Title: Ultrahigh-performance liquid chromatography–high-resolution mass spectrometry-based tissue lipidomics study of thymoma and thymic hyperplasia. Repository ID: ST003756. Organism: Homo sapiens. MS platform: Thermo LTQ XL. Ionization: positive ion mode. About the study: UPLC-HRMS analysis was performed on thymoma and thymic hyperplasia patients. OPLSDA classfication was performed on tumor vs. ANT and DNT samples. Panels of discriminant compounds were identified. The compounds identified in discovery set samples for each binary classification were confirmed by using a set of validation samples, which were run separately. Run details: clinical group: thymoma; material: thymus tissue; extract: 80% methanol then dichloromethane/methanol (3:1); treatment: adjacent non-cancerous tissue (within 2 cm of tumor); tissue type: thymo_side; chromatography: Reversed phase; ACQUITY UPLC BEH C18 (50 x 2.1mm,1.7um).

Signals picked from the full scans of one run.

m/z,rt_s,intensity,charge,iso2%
663.531,909,3.7e3,-,-
937.746,909,3.5e3,-,-
117.146,909,3.4e3,-,-
190.106,909,3.3e3,-,-
782.686,909,3.2e3,-,-
808.663,909,3.1e3,-,-
618.619,909,2.9e3,-,-
934.807,910,1.2e4,-,-
198.100,910,1.1e4,-,-
860.732,910,8.4e3,-,-
429.372,910,7.3e3,-,-
768.670,910,5.8e3,1,-
911.730,910,5.8e3,-,-
384.316,910,5.5e3,-,-
284.295,910,4.8e3,-,-
726.623,910,4.8e3,-,-
850.713,910,4.4e3,-,-
856.716,910,4.3e3,-,-
752.650,910,3.6e3,-,-
144.065,910,3.5e3,-,-
796.703,910,3.5e3,-,-
658.611,910,3.4e3,-,-
429.393,911,1.0e4,-,-
902.743,911,6.6e3,-,-
565.565,911,5.8e3,-,-
880.714,911,4.9e3,1,-
307.055,911,4.3e3,-,-
131.118,911,3.5e3,-,-
929.763,911,2.9e3,-,-
596.596,912,7.6e3,-,-
151.096,912,4.4e3,-,-
132.065,912,3.8e3,-,-
171.067,912,3.5e3,-,-
755.660,912,3.2e3,-,-
338.326,913,7.4e3,-,-
822.716,913,5.1e3,-,-
804.683,913,4.3e3,-,-
318.943,913,4.0e3,-,-
966.182,913,3.8e3,-,-
909.792,913,3.6e3,-,-
453.387,913,3.4e3,-,-
835.719,913,3.1e3,-,-
357.319,913,2.9e3,-,-
793.674,913,4.2e3,-,-
163.133,913,3.6e3,-,-
660.665,913,3.4e3,-,-
810.682,913,3.2e3,-,-
608.633,914,9.3e3,1,-
670.633,914,7.5e3,-,-
924.790,914,3.1e3,-,-
488.393,914,3.1e3,-,-
172.097,914,2.9e3,-,-
429.396,915,1.4e4,-,-
931.777,915,8.0e3,-,-
385.343,915,6.6e3,-,-
265.144,915,4.9e3,-,-
925.689,915,4.4e3,-,-
166.086,915,4.3e3,-,-
918.802,915,4.0e3,-,-
128.070,915,3.7e3,-,-
710.520,915,3.5e3,-,-
424.301,915,3.4e3,-,-
684.613,916,2.8e4,1,12
642.602,916,2.7e4,1,-
647.557,916,1.3e4,-,-
679.707,916,1.0e4,1,-
912.763,916,9.5e3,1,-
919.735,916,6.4e3,-,-
908.791,916,5.9e3,-,-
444.423,916,3.6e3,-,-
1017.990,916,3.1e3,-,-
886.748,917,9.4e3,-,-
384.376,917,5.6e3,-,-
812.652,917,4.7e3,-,-
880.759,917,4.6e3,-,-
429.378,917,4.4e3,-,-
331.340,917,3.9e3,-,-
171.992,917,3.8e3,-,-
671.637,917,3.5e3,-,-
384.356,918,2.9e4,1,-
384.336,918,2.5e4,-,-
846.291,918,1.5e4,1,50
429.417,918,1.5e4,-,-
794.686,918,1.2e4,-,-
457.399,918,7.5e3,-,-
935.809,918,7.1e3,-,-
959.808,918,4.9e3,-,-
180.081,918,3.5e3,-,-
406.338,918,3.4e3,-,-
301.141,918,2.9e3,-,-
710.628,919,2.8e4,1,-
741.598,919,5.8e3,-,-
940.796,919,5.7e3,-,-
872.709,919,5.0e3,1,-
757.573,919,4.5e3,-,-
856.723,919,4.1e3,-,-
429.342,919,3.4e3,-,-
284.332,919,3.4e3,-,-
359.011,919,3.3e3,-,-
764.676,920,2.1e4,1,-
